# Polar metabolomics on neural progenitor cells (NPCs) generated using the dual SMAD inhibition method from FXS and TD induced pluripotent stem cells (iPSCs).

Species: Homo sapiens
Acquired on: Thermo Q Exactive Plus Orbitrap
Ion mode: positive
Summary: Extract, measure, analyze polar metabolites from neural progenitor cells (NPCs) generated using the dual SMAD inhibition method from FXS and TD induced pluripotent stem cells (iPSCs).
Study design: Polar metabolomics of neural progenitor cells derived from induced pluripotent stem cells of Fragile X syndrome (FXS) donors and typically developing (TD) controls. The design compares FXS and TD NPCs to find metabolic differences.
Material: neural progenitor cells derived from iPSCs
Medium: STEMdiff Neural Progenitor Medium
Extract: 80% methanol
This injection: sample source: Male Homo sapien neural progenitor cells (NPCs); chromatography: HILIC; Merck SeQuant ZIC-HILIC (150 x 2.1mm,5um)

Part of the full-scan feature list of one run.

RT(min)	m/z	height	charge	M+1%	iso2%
12.42	137.019	5.0e4	-	-	-
12.42	165.077	4.7e4	-	-	-
12.42	199.132	4.0e4	-	-	-
12.44	138.068	2.7e5	-	-	-
12.44	107.086	5.4e4	-	-	-
12.44	164.107	4.5e4	-	-	-
12.44	222.149	4.0e4	-	-	-
12.44	170.081	3.9e4	-	-	-
12.47	127.050	5.7e4	-	-	-
12.47	166.123	4.7e4	-	-	-
12.47	209.074	4.6e4	-	-	-
12.47	169.086	3.9e4	-	-	-
12.49	464.018	1.2e5	-	-	-
12.49	170.092	5.5e4	-	-	-
12.49	114.128	4.9e4	-	-	-
12.49	124.052	4.6e4	-	-	-
12.51	407.054	1.5e5	-	-	-
12.51	382.014	9.9e4	-	-	-
12.51	367.043	8.5e4	-	-	-
12.51	194.154	4.8e4	-	-	-
12.51	168.077	4.8e4	-	-	-
12.54	401.050	1.2e5	-	-	-
12.56	492.182	1.2e5	-	-	-
12.56	176.034	1.1e5	-	-	-
12.56	421.181	1.1e5	-	-	-
12.56	353.119	8.7e4	-	-	-
12.56	380.241	8.0e4	-	-	-
12.56	147.118	7.3e4	-	-	-
12.56	389.345	6.0e4	-	-	-
12.56	268.045	5.5e4	-	-	-
12.56	106.087	5.4e4	-	-	-
12.56	400.053	5.3e4	-	-	-
12.56	213.185	5.3e4	-	-	-
12.56	785.074	5.1e4	-	-	-
12.56	130.123	4.8e4	-	-	-
12.56	196.118	4.3e4	-	-	-
12.56	153.066	4.3e4	-	-	-
12.59	194.045	6.2e5	-	-	-
12.59	258.060	5.6e5	1	11	-
12.59	687.111	4.4e5	1	23	-
